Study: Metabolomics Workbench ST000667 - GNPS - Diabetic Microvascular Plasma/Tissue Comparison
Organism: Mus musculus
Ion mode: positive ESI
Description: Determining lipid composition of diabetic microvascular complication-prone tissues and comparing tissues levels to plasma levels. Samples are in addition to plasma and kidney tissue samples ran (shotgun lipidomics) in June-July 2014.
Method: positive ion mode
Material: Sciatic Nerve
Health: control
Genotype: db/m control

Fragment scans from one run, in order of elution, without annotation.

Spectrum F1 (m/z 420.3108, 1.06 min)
| m/z | rel. int. |
|---|---|
| 256.964 | 6 |
| 312.995 | 9 |
| 325.040 | 7 |
| 325.054 | 4 |
| 336.221 | 18 |
| 361.237 | 96 |
| 385.258 | 4 |
| 403.141 | 13 |
| 403.238 | 7 |
| 403.280 | 20 |
| 420.307 | 100 |

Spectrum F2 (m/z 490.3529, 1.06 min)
| m/z | rel. int. |
|---|---|
| 104.107 | 3 |
| 146.981 | 2 |
| 195.033 | 3 |
| 195.046 | 2 |
| 227.200 | 2 |
| 296.254 | 4 |
| 296.276 | 2 |
| 369.950 | 2 |
| 429.182 | 2 |
| 430.119 | 2 |
| 430.136 | 2 |
| 431.215 | 32 |
| 490.352 | 100 |

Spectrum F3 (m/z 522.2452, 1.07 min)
| m/z | rel. int. |
|---|---|
| 105.072 | 24 |
| 119.049 | 13 |
| 215.104 | 4 |
| 265.107 | 4 |
| 337.033 | 5 |
| 385.165 | 14 |
| 393.087 | 23 |
| 449.149 | 47 |
| 505.223 | 100 |
| 522.246 | 42 |

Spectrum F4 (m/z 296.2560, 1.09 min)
| m/z | rel. int. |
|---|---|
| 149.023 | 100 |
| 205.087 | 12 |
| 279.157 | 13 |
| 279.231 | 5 |
| 296.256 | 26 |

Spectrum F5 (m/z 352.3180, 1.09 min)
| m/z | rel. int. |
|---|---|
| 59.068 | 7 |
| 133.089 | 15 |
| 146.873 | 4 |
| 148.899 | 4 |
| 194.073 | 7 |
| 195.118 | 20 |
| 223.168 | 10 |
| 232.978 | 13 |
| 310.969 | 33 |
| 334.272 | 12 |
| 335.202 | 15 |
| 335.211 | 9 |
| 335.280 | 100 |

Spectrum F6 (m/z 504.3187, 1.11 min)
| m/z | rel. int. |
|---|---|
| 89.063 | 7 |
| 239.153 | 6 |
| 291.048 | 5 |
| 354.979 | 43 |
| 355.982 | 10 |
| 407.339 | 100 |
| 407.365 | 9 |
| 424.362 | 80 |
| 441.991 | 6 |

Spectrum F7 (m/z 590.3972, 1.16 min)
| m/z | rel. int. |
|---|---|
| 146.980 | 12 |
| 385.268 | 12 |
| 407.251 | 19 |
| 407.271 | 8 |
| 427.303 | 10 |
| 531.247 | 100 |
| 536.948 | 6 |
| 573.400 | 8 |
| 581.893 | 23 |
| 590.401 | 90 |

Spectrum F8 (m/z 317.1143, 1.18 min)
| m/z | rel. int. |
|---|---|
| 98.972 | 9 |
| 118.924 | 4 |
| 136.939 | 11 |
| 148.126 | 6 |
| 154.935 | 11 |
| 196.921 | 19 |
| 196.950 | 12 |
| 196.990 | 5 |
| 256.963 | 41 |
| 271.209 | 6 |
| 274.961 | 9 |
| 274.981 | 16 |
| 300.257 | 15 |
| 317.117 | 100 |

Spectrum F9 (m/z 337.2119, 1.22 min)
| m/z | rel. int. |
|---|---|
| 59.062 | 100 |
| 95.083 | 7 |
| 216.951 | 21 |
| 256.960 | 6 |
| 277.012 | 5 |
| 279.090 | 20 |
| 279.116 | 5 |
| 337.211 | 36 |

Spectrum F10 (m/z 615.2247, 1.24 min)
| m/z | rel. int. |
|---|---|
| 119.086 | 5 |
| 337.024 | 7 |
| 377.054 | 27 |
| 455.094 | 16 |
| 455.108 | 27 |
| 495.117 | 4 |
| 495.134 | 25 |
| 573.177 | 100 |

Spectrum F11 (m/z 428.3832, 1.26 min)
| m/z | rel. int. |
|---|---|
| 59.063 | 31 |
| 88.079 | 5 |
| 98.981 | 4 |
| 131.084 | 5 |
| 307.980 | 7 |
| 383.330 | 3 |
| 393.299 | 5 |
| 393.337 | 8 |
| 428.385 | 100 |

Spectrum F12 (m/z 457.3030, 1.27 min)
| m/z | rel. int. |
|---|---|
| 59.062 | 16 |
| 199.079 | 12 |
| 232.984 | 19 |
| 256.960 | 27 |
| 275.007 | 18 |
| 293.002 | 14 |
| 315.000 | 20 |
| 316.987 | 10 |
| 336.951 | 10 |
| 337.198 | 23 |
| 396.937 | 11 |
| 397.005 | 28 |
| 397.210 | 11 |
| 457.302 | 100 |

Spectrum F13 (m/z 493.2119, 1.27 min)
| m/z | rel. int. |
|---|---|
| 83.049 | 10 |
| 91.064 | 5 |
| 119.084 | 19 |
| 195.034 | 13 |
| 251.045 | 6 |
| 373.023 | 5 |
| 375.137 | 27 |
| 388.963 | 3 |
| 391.021 | 18 |
| 420.244 | 27 |
| 433.032 | 16 |
| 493.213 | 100 |

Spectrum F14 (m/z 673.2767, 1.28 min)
| m/z | rel. int. |
|---|---|
| 59.062 | 11 |
| 673.280 | 100 |

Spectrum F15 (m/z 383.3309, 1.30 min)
| m/z | rel. int. |
|---|---|
| 59.064 | 5 |
| 176.107 | 17 |
| 325.228 | 90 |
| 349.273 | 4 |
| 365.314 | 4 |
| 383.329 | 100 |

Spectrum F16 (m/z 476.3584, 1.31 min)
| m/z | rel. int. |
|---|---|
| 209.122 | 4 |
| 302.185 | 5 |
| 376.257 | 100 |
| 376.293 | 6 |
| 418.304 | 13 |
| 476.358 | 29 |

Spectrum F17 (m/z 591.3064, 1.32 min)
| m/z | rel. int. |
|---|---|
| 59.063 | 9 |
| 71.088 | 2 |
| 121.065 | 1 |
| 133.087 | 3 |
| 195.039 | 3 |
| 291.234 | 1 |
| 428.311 | 2 |
| 449.142 | 7 |
| 470.176 | 2 |
| 532.251 | 10 |
| 533.341 | 2 |
| 574.410 | 11 |
| 589.399 | 2 |
| 591.304 | 100 |

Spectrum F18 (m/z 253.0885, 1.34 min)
| m/z | rel. int. |
|---|---|
| 59.063 | 38 |
| 116.968 | 83 |
| 134.980 | 5 |
| 195.037 | 100 |

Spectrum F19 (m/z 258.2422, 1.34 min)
| m/z | rel. int. |
|---|---|
| 72.046 | 4 |
| 98.974 | 19 |
| 119.088 | 3 |
| 157.017 | 11 |
| 212.238 | 9 |
| 217.022 | 64 |
| 223.980 | 3 |
| 230.247 | 77 |
| 240.230 | 21 |
| 240.242 | 3 |
| 241.129 | 7 |
| 241.181 | 7 |
| 258.242 | 100 |

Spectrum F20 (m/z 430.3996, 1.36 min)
| m/z | rel. int. |
|---|---|
| 59.063 | 43 |
| 85.030 | 7 |
| 152.153 | 2 |
| 296.246 | 5 |
| 339.121 | 4 |
| 395.316 | 13 |
| 413.358 | 3 |
| 415.244 | 10 |
| 430.398 | 100 |

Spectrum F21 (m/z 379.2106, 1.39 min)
| m/z | rel. int. |
|---|---|
| 149.024 | 22 |
| 172.942 | 13 |
| 214.954 | 100 |
| 232.967 | 21 |
| 256.964 | 31 |
| 257.977 | 10 |
| 258.969 | 15 |
| 274.882 | 15 |
| 275.004 | 5 |
| 276.974 | 10 |
| 298.955 | 10 |
| 316.986 | 5 |
| 319.007 | 5 |
| 379.209 | 23 |

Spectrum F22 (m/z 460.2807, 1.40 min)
| m/z | rel. int. |
|---|---|
| 133.067 | 5 |
| 195.032 | 7 |
| 249.119 | 22 |
| 288.269 | 16 |
| 306.283 | 24 |
| 315.941 | 2 |
| 376.275 | 2 |
| 442.266 | 12 |
| 460.280 | 100 |

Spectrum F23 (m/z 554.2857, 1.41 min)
| m/z | rel. int. |
|---|---|
| 184.072 | 14 |
| 339.295 | 5 |
| 413.270 | 100 |
| 413.306 | 7 |
| 427.306 | 5 |
| 496.322 | 7 |
| 496.341 | 33 |
| 554.287 | 92 |

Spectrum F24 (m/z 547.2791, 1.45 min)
| m/z | rel. int. |
|---|---|
| 59.062 | 19 |
| 184.074 | 13 |
| 185.075 | 4 |
| 292.226 | 3 |
| 383.149 | 4 |
| 404.250 | 4 |
| 425.161 | 3 |
| 427.004 | 4 |
| 427.027 | 3 |
| 427.131 | 3 |
| 487.025 | 5 |
| 530.185 | 7 |
| 530.373 | 13 |
| 547.279 | 100 |

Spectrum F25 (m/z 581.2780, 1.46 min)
| m/z | rel. int. |
|---|---|
| 59.062 | 12 |
| 185.139 | 3 |
| 358.870 | 2 |
| 416.938 | 5 |
| 461.167 | 4 |
| 461.190 | 7 |
| 461.211 | 13 |
| 476.966 | 2 |
| 481.304 | 14 |
| 501.371 | 34 |
| 501.399 | 10 |
| 520.940 | 4 |
| 521.228 | 3 |
| 581.282 | 100 |

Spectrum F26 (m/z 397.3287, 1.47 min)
| m/z | rel. int. |
|---|---|
| 149.025 | 18 |
| 150.024 | 29 |
| 216.950 | 75 |
| 234.898 | 13 |
| 234.958 | 25 |
| 256.964 | 100 |
| 274.971 | 53 |
| 277.024 | 39 |
| 294.978 | 15 |
| 317.022 | 26 |
| 337.090 | 16 |
| 339.002 | 16 |
| 380.239 | 17 |
| 397.335 | 23 |

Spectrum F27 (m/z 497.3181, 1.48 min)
| m/z | rel. int. |
|---|---|
| 124.999 | 5 |
| 184.073 | 100 |
| 185.076 | 28 |

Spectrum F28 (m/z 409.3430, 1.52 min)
| m/z | rel. int. |
|---|---|
| 59.062 | 36 |
| 59.071 | 6 |
| 149.017 | 11 |
| 267.159 | 11 |
| 308.190 | 13 |
| 349.165 | 100 |
| 354.160 | 16 |
| 367.172 | 8 |
| 392.250 | 17 |
| 392.298 | 26 |
| 409.341 | 31 |

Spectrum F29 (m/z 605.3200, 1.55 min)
| m/z | rel. int. |
|---|---|
| 59.063 | 9 |
| 217.018 | 54 |
| 411.049 | 36 |
| 545.134 | 3 |
| 605.318 | 100 |

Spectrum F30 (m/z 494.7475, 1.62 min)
| m/z | rel. int. |
|---|---|
| 119.085 | 30 |
| 195.034 | 26 |
| 216.062 | 14 |
| 293.107 | 16 |
| 300.284 | 64 |
| 300.298 | 16 |
| 333.122 | 22 |
| 333.139 | 17 |
| 364.187 | 23 |
| 365.180 | 18 |
| 462.297 | 30 |
| 477.225 | 100 |
| 477.264 | 40 |
| 477.366 | 27 |

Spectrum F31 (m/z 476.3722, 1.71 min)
| m/z | rel. int. |
|---|---|
| 85.030 | 2 |
| 195.035 | 2 |
| 313.272 | 6 |
| 415.220 | 7 |
| 433.232 | 37 |
| 459.287 | 2 |
| 476.373 | 100 |

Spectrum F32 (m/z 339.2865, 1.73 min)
| m/z | rel. int. |
|---|---|
| 59.065 | 6 |
| 98.978 | 53 |
| 158.995 | 45 |
| 159.031 | 8 |
| 174.939 | 7 |
| 219.022 | 24 |
| 237.024 | 12 |
| 237.067 | 6 |
| 256.965 | 8 |
| 274.976 | 10 |
| 279.097 | 7 |
| 281.095 | 7 |
| 321.277 | 6 |
| 339.285 | 100 |

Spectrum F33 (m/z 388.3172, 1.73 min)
| m/z | rel. int. |
|---|---|
| 59.064 | 100 |
| 111.041 | 10 |
| 129.054 | 22 |
| 133.094 | 4 |
| 241.182 | 16 |
| 318.220 | 6 |
| 328.087 | 5 |
| 371.227 | 18 |
| 371.242 | 5 |
| 371.311 | 25 |
| 371.333 | 5 |
| 388.317 | 98 |

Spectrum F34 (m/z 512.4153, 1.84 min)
| m/z | rel. int. |
|---|---|
| 86.098 | 4 |
| 125.000 | 5 |
| 133.087 | 6 |
| 184.073 | 100 |
| 185.076 | 52 |
| 186.077 | 37 |
| 327.202 | 12 |
| 494.353 | 12 |
| 495.390 | 19 |
| 512.410 | 43 |

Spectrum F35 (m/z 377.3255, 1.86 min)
| m/z | rel. int. |
|---|---|
| 98.977 | 5 |
| 123.116 | 5 |
| 195.041 | 4 |
| 195.126 | 7 |
| 214.953 | 7 |
| 256.964 | 100 |
| 274.975 | 18 |
| 316.991 | 9 |
| 377.320 | 84 |

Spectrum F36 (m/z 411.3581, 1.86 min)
| m/z | rel. int. |
|---|---|
| 59.063 | 25 |
| 149.020 | 5 |
| 217.018 | 100 |
| 394.232 | 4 |
| 411.356 | 39 |

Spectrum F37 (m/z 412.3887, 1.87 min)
| m/z | rel. int. |
|---|---|
| 59.062 | 100 |
| 217.019 | 20 |
| 218.020 | 24 |
| 352.047 | 7 |
| 412.389 | 80 |

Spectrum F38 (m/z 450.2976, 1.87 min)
| m/z | rel. int. |
|---|---|
| 195.029 | 1 |
| 256.298 | 3 |
| 256.963 | 2 |
| 278.286 | 25 |
| 296.293 | 20 |
| 376.256 | 8 |
| 417.241 | 4 |
| 432.286 | 22 |
| 450.293 | 100 |

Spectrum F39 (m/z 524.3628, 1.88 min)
| m/z | rel. int. |
|---|---|
| 104.107 | 2 |
| 167.981 | 5 |
| 184.074 | 11 |
| 185.076 | 5 |
| 186.075 | 5 |
| 195.041 | 6 |
| 339.286 | 9 |
| 427.350 | 3 |
| 463.219 | 34 |
| 505.340 | 2 |
| 506.342 | 11 |
| 524.358 | 100 |

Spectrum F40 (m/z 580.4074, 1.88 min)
| m/z | rel. int. |
|---|---|
| 184.074 | 13 |
| 457.202 | 9 |
| 459.213 | 4 |
| 475.207 | 5 |
| 504.345 | 8 |
| 518.254 | 14 |
| 522.354 | 100 |
| 580.406 | 8 |

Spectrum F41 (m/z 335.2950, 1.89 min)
| m/z | rel. int. |
|---|---|
| 59.064 | 6 |
| 81.069 | 9 |
| 98.977 | 12 |
| 116.970 | 9 |
| 123.114 | 13 |
| 149.025 | 8 |
| 195.030 | 6 |
| 195.043 | 8 |
| 237.187 | 9 |
| 256.964 | 19 |
| 274.983 | 10 |
| 276.968 | 7 |
| 306.176 | 18 |
| 335.292 | 100 |

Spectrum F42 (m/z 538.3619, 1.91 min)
| m/z | rel. int. |
|---|---|
| 184.072 | 7 |
| 339.295 | 14 |
| 457.198 | 5 |
| 477.187 | 6 |
| 478.189 | 9 |
| 480.316 | 24 |
| 480.346 | 100 |
| 521.262 | 4 |
| 538.362 | 49 |

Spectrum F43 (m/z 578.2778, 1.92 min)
| m/z | rel. int. |
|---|---|
| 321.210 | 4 |
| 457.204 | 100 |
| 475.214 | 50 |
| 518.256 | 98 |
| 578.275 | 21 |

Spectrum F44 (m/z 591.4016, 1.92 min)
| m/z | rel. int. |
|---|---|
| 59.062 | 14 |
| 311.021 | 5 |
| 355.277 | 7 |
| 355.300 | 5 |
| 380.389 | 7 |
| 396.404 | 25 |
| 397.268 | 10 |
| 397.404 | 31 |
| 494.391 | 15 |
| 494.418 | 8 |
| 511.447 | 6 |
| 513.220 | 5 |
| 533.348 | 100 |
| 591.393 | 69 |

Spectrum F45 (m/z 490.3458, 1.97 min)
| m/z | rel. int. |
|---|---|
| 59.062 | 32 |
| 159.039 | 3 |
| 195.039 | 12 |
| 196.036 | 5 |
| 237.082 | 5 |
| 256.965 | 3 |
| 292.312 | 5 |
| 299.247 | 6 |
| 310.305 | 11 |
| 327.283 | 2 |
| 380.246 | 5 |
| 455.316 | 3 |
| 455.358 | 8 |
| 490.347 | 100 |

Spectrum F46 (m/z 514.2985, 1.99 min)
| m/z | rel. int. |
|---|---|
| 105.120 | 14 |
| 184.075 | 100 |
| 185.080 | 23 |
| 186.081 | 18 |
| 327.292 | 18 |
| 457.199 | 66 |
| 462.948 | 65 |
| 475.200 | 29 |
| 483.783 | 29 |
| 492.350 | 22 |
| 495.332 | 22 |
| 496.357 | 7 |
| 510.349 | 81 |
| 514.306 | 82 |

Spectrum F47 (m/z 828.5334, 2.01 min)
| m/z | rel. int. |
|---|---|
| 104.105 | 4 |
| 473.259 | 13 |
| 473.291 | 1 |
| 510.360 | 3 |
| 512.360 | 5 |
| 532.339 | 16 |
| 533.341 | 5 |
| 548.318 | 11 |
| 634.174 | 7 |
| 722.206 | 8 |
| 724.257 | 4 |
| 828.538 | 100 |

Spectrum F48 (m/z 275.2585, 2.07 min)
| m/z | rel. int. |
|---|---|
| 89.062 | 10 |
| 98.977 | 26 |
| 112.925 | 11 |
| 113.952 | 81 |
| 131.963 | 36 |
| 149.983 | 8 |
| 154.978 | 100 |
| 172.988 | 18 |
| 174.006 | 13 |
| 191.979 | 17 |
| 214.957 | 23 |
| 217.018 | 35 |
| 256.965 | 57 |
| 275.258 | 73 |

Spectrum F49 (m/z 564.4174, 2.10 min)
| m/z | rel. int. |
|---|---|
| 441.208 | 5 |
| 502.256 | 12 |
| 504.263 | 6 |
| 506.359 | 100 |

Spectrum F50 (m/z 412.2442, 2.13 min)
| m/z | rel. int. |
|---|---|
| 59.063 | 100 |
| 60.069 | 5 |
| 217.019 | 19 |
| 218.023 | 25 |
| 218.122 | 7 |
| 232.983 | 15 |
| 293.000 | 10 |
| 293.007 | 10 |
| 310.976 | 9 |
| 311.021 | 13 |
| 352.041 | 9 |
| 412.243 | 87 |

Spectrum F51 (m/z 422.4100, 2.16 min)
| m/z | rel. int. |
|---|---|
| 70.067 | 13 |
| 195.036 | 5 |
| 255.229 | 1 |
| 334.309 | 10 |
| 336.325 | 14 |
| 365.355 | 6 |
| 379.368 | 32 |
| 422.409 | 100 |

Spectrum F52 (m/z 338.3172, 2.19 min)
| m/z | rel. int. |
|---|---|
| 59.063 | 100 |
| 202.058 | 12 |
| 280.089 | 14 |
| 315.208 | 9 |
| 321.258 | 9 |

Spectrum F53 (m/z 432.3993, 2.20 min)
| m/z | rel. int. |
|---|---|
| 72.086 | 1 |
| 84.078 | 2 |
| 112.112 | 1 |
| 129.141 | 2 |
| 195.032 | 3 |
| 237.084 | 2 |
| 344.297 | 13 |
| 358.314 | 6 |
| 361.318 | 2 |
| 414.385 | 2 |
| 415.243 | 3 |
| 415.346 | 1 |
| 415.369 | 16 |
| 432.395 | 100 |

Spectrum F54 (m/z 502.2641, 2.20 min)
| m/z | rel. int. |
|---|---|
| 161.960 | 3 |
| 441.206 | 38 |
| 441.230 | 3 |
| 441.983 | 2 |
| 459.219 | 13 |
| 459.243 | 5 |
| 502.267 | 100 |

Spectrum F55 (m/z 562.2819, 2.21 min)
| m/z | rel. int. |
|---|---|
| 441.206 | 71 |
| 459.219 | 28 |
| 502.258 | 100 |
| 503.251 | 4 |
| 562.280 | 22 |

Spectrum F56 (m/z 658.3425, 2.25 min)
| m/z | rel. int. |
|---|---|
| 116.967 | 11 |
| 195.034 | 100 |
| 464.314 | 69 |
| 658.343 | 57 |

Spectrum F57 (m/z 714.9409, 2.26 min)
| m/z | rel. int. |
|---|---|
| 292.299 | 11 |
| 310.306 | 10 |
| 428.209 | 8 |
| 441.194 | 5 |
| 441.218 | 7 |
| 446.299 | 13 |
| 459.218 | 36 |
| 464.313 | 100 |
| 502.273 | 5 |
| 613.231 | 9 |
| 656.279 | 5 |
| 712.553 | 5 |
| 714.938 | 36 |

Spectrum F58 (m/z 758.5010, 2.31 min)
| m/z | rel. int. |
|---|---|
| 281.049 | 5 |
| 441.208 | 52 |
| 441.990 | 12 |
| 459.216 | 22 |
| 502.259 | 100 |
| 520.266 | 4 |
| 698.256 | 5 |
| 758.498 | 77 |

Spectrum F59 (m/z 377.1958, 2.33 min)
| m/z | rel. int. |
|---|---|
| 81.071 | 8 |
| 123.119 | 3 |
| 195.037 | 10 |
| 197.084 | 4 |
| 256.966 | 59 |
| 274.974 | 17 |
| 295.193 | 17 |
| 316.972 | 4 |
| 317.183 | 20 |
| 377.198 | 100 |

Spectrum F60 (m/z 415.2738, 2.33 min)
| m/z | rel. int. |
|---|---|
| 295.194 | 100 |
| 313.207 | 39 |
| 331.217 | 4 |
| 355.215 | 22 |
| 373.226 | 6 |

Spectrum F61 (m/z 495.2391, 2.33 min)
| m/z | rel. int. |
|---|---|
| 87.056 | 6 |
| 195.044 | 4 |
| 216.952 | 9 |
| 217.019 | 48 |
| 238.998 | 100 |
| 301.070 | 5 |
| 301.221 | 24 |
| 374.934 | 9 |
| 377.199 | 30 |
| 435.225 | 35 |
| 436.358 | 11 |
| 495.236 | 82 |

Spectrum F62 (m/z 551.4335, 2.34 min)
| m/z | rel. int. |
|---|---|
| 184.074 | 30 |
| 295.192 | 100 |
| 313.198 | 22 |
| 491.160 | 5 |
| 491.228 | 12 |
| 491.254 | 5 |
| 551.429 | 62 |

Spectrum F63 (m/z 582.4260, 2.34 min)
| m/z | rel. int. |
|---|---|
| 184.074 | 13 |
| 506.360 | 6 |
| 524.370 | 100 |
| 582.422 | 10 |

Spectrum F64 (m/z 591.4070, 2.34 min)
| m/z | rel. int. |
|---|---|
| 59.062 | 18 |
| 427.006 | 9 |
| 490.235 | 7 |
| 531.185 | 8 |
| 533.357 | 100 |
| 591.402 | 27 |

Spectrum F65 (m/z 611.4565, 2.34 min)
| m/z | rel. int. |
|---|---|
| 295.196 | 81 |
| 313.206 | 47 |
| 411.168 | 5 |
| 491.231 | 15 |
| 551.169 | 5 |
| 551.436 | 100 |
| 569.435 | 10 |
| 611.451 | 30 |

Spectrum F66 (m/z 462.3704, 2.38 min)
| m/z | rel. int. |
|---|---|
| 125.001 | 11 |
| 184.074 | 100 |
| 187.107 | 7 |
| 195.032 | 8 |
| 268.181 | 9 |
| 322.271 | 7 |
| 341.023 | 53 |
| 361.222 | 19 |
| 402.232 | 13 |
| 427.305 | 19 |
| 429.087 | 31 |
| 445.126 | 62 |
| 445.228 | 14 |
| 462.366 | 38 |

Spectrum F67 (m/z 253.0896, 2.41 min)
| m/z | rel. int. |
|---|---|
| 59.063 | 41 |
| 116.968 | 68 |
| 134.978 | 5 |
| 195.036 | 100 |
| 253.088 | 7 |

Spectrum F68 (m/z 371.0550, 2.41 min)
| m/z | rel. int. |
|---|---|
| 59.062 | 8 |
| 116.969 | 54 |
| 123.119 | 12 |
| 184.859 | 9 |
| 195.036 | 100 |
| 237.097 | 7 |
| 267.004 | 11 |
| 295.001 | 11 |
| 311.007 | 33 |
| 329.007 | 24 |
| 329.020 | 12 |

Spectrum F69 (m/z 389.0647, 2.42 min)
| m/z | rel. int. |
|---|---|
| 116.968 | 36 |
| 134.977 | 4 |
| 195.036 | 100 |
| 371.053 | 23 |
| 389.066 | 8 |

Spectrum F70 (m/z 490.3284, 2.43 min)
| m/z | rel. int. |
|---|---|
| 155.012 | 4 |
| 161.131 | 2 |
| 195.038 | 2 |
| 237.082 | 1 |
| 296.245 | 1 |
| 318.318 | 20 |
| 324.330 | 3 |
| 336.326 | 12 |
| 416.285 | 2 |
| 416.310 | 3 |
| 472.312 | 12 |
| 472.340 | 2 |
| 473.149 | 2 |
| 490.329 | 100 |

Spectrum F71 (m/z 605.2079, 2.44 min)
| m/z | rel. int. |
|---|---|
| 59.063 | 10 |
| 217.017 | 100 |
| 411.050 | 80 |
| 605.208 | 77 |

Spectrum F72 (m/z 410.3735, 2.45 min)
| m/z | rel. int. |
|---|---|
| 59.062 | 41 |
| 71.090 | 11 |
| 149.024 | 100 |
| 167.034 | 14 |
| 195.036 | 7 |
| 261.147 | 12 |
| 336.178 | 7 |
| 374.291 | 12 |
| 393.230 | 50 |
| 393.293 | 8 |
| 410.377 | 94 |

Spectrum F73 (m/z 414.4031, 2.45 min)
| m/z | rel. int. |
|---|---|
| 59.064 | 20 |
| 232.984 | 11 |
| 294.002 | 5 |
| 337.318 | 5 |
| 353.947 | 7 |
| 376.321 | 100 |
| 378.330 | 7 |
| 397.308 | 7 |
| 414.400 | 23 |

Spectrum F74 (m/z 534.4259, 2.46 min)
| m/z | rel. int. |
|---|---|
| 59.062 | 27 |
| 170.993 | 16 |
| 184.072 | 6 |
| 195.034 | 4 |
| 223.133 | 3 |
| 397.052 | 5 |
| 439.129 | 3 |
| 474.289 | 12 |
| 501.058 | 12 |
| 517.240 | 9 |
| 517.272 | 3 |
| 534.431 | 100 |

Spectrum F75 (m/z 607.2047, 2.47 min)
| m/z | rel. int. |
|---|---|
| 59.064 | 9 |
| 195.036 | 10 |
| 217.018 | 6 |
| 218.044 | 8 |
| 324.978 | 8 |
| 377.323 | 31 |
| 412.294 | 14 |
| 413.051 | 6 |
| 413.267 | 3 |
| 413.279 | 9 |
| 413.307 | 12 |
| 547.183 | 7 |
| 607.207 | 100 |

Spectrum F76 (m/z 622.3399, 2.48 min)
| m/z | rel. int. |
|---|---|
| 104.108 | 4 |
| 195.036 | 4 |
| 232.995 | 4 |
| 341.300 | 5 |
| 428.281 | 6 |
| 447.212 | 5 |
| 502.263 | 3 |
| 562.201 | 17 |
| 562.311 | 3 |
| 562.344 | 7 |
| 563.300 | 4 |
| 580.167 | 11 |
| 580.190 | 9 |
| 622.337 | 100 |

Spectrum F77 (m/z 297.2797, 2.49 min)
| m/z | rel. int. |
|---|---|
| 59.065 | 17 |
| 81.071 | 20 |
| 116.968 | 31 |
| 135.115 | 21 |
| 149.025 | 46 |
| 150.026 | 41 |
| 165.170 | 17 |
| 195.914 | 25 |
| 206.095 | 19 |
| 219.219 | 26 |
| 237.218 | 34 |
| 255.225 | 100 |
| 263.238 | 42 |
| 280.267 | 15 |

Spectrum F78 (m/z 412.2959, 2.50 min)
| m/z | rel. int. |
|---|---|
| 59.063 | 8 |
| 217.015 | 20 |
| 218.021 | 25 |
| 376.321 | 100 |
| 412.294 | 78 |

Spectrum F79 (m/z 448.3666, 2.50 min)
| m/z | rel. int. |
|---|---|
| 59.062 | 46 |
| 116.968 | 4 |
| 195.034 | 17 |
| 196.036 | 5 |
| 199.165 | 2 |
| 253.092 | 9 |
| 254.093 | 11 |
| 372.059 | 4 |
| 388.238 | 7 |
| 390.070 | 5 |
| 413.295 | 5 |
| 448.367 | 100 |

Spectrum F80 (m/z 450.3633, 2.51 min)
| m/z | rel. int. |
|---|---|
| 59.062 | 23 |
| 116.969 | 17 |
| 134.977 | 5 |
| 195.035 | 100 |
| 433.191 | 5 |
| 450.363 | 31 |

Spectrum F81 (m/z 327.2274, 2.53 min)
| m/z | rel. int. |
|---|---|
| 59.063 | 3 |
| 62.062 | 2 |
| 95.088 | 1 |
| 151.050 | 1 |
| 152.065 | 2 |
| 153.071 | 5 |
| 168.060 | 2 |
| 215.025 | 4 |
| 223.025 | 3 |
| 233.041 | 3 |
| 250.997 | 1 |
| 251.041 | 1 |
| 310.278 | 4 |
| 327.228 | 100 |

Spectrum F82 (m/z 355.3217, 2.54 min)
| m/z | rel. int. |
|---|---|
| 57.072 | 21 |
| 59.063 | 51 |
| 69.072 | 42 |
| 85.117 | 24 |
| 95.091 | 25 |
| 199.073 | 18 |
| 253.969 | 21 |
| 295.193 | 100 |
| 313.204 | 92 |
| 320.298 | 23 |
| 324.322 | 16 |
| 338.307 | 16 |
| 338.316 | 63 |
| 338.348 | 91 |

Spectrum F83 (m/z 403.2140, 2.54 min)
| m/z | rel. int. |
|---|---|
| 59.060 | 3 |
| 148.994 | 1 |
| 195.043 | 7 |
| 217.019 | 4 |
| 256.927 | 3 |
| 282.962 | 3 |
| 343.193 | 11 |
| 343.209 | 8 |
| 403.217 | 100 |

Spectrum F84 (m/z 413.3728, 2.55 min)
| m/z | rel. int. |
|---|---|
| 59.063 | 27 |
| 146.872 | 9 |
| 148.888 | 14 |
| 218.019 | 6 |
| 219.026 | 8 |
| 232.983 | 68 |
| 250.998 | 34 |
| 293.005 | 100 |
| 311.011 | 15 |
| 311.024 | 13 |
| 336.190 | 8 |
| 353.024 | 24 |
| 353.072 | 5 |
| 377.318 | 58 |

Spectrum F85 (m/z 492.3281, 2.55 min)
| m/z | rel. int. |
|---|---|
| 195.038 | 5 |
| 237.094 | 5 |
| 251.045 | 30 |
| 307.110 | 37 |
| 354.983 | 4 |
| 363.171 | 96 |
| 363.194 | 4 |
| 411.096 | 6 |
| 419.234 | 62 |
| 475.296 | 100 |

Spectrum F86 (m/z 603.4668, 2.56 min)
| m/z | rel. int. |
|---|---|
| 238.998 | 10 |
| 321.211 | 96 |
| 339.225 | 30 |
| 395.190 | 17 |
| 437.186 | 20 |
| 439.205 | 12 |
| 481.194 | 9 |
| 483.173 | 14 |
| 483.213 | 45 |
| 499.187 | 12 |
| 501.193 | 12 |
| 542.228 | 25 |
| 543.312 | 11 |
| 603.463 | 100 |

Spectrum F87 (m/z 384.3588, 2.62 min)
| m/z | rel. int. |
|---|---|
| 59.062 | 34 |
| 72.083 | 11 |
| 95.082 | 4 |
| 112.109 | 5 |
| 129.144 | 4 |
| 296.293 | 75 |
| 310.311 | 62 |
| 313.316 | 17 |
| 366.393 | 5 |
| 367.270 | 6 |
| 367.370 | 100 |
| 384.357 | 13 |

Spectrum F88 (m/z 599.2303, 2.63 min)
| m/z | rel. int. |
|---|---|
| 374.995 | 5 |
| 437.185 | 5 |
| 439.090 | 15 |
| 557.182 | 100 |

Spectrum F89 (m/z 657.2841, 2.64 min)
| m/z | rel. int. |
|---|---|
| 337.024 | 8 |
| 393.088 | 10 |
| 525.183 | 24 |
| 528.191 | 7 |
| 581.243 | 40 |
| 582.245 | 16 |
| 583.243 | 14 |
| 584.246 | 34 |
| 637.304 | 41 |
| 638.306 | 13 |
| 639.309 | 31 |
| 640.315 | 100 |
| 654.332 | 10 |
| 657.291 | 10 |

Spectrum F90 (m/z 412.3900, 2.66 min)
| m/z | rel. int. |
|---|---|
| 59.063 | 68 |
| 292.999 | 6 |
| 352.038 | 4 |
| 395.249 | 3 |
| 395.352 | 3 |
| 412.391 | 100 |

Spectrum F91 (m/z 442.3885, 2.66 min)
| m/z | rel. int. |
|---|---|
| 59.063 | 11 |
| 85.028 | 5 |
| 321.201 | 5 |
| 322.219 | 11 |
| 340.223 | 3 |
| 382.226 | 7 |
| 383.316 | 4 |
| 442.391 | 100 |
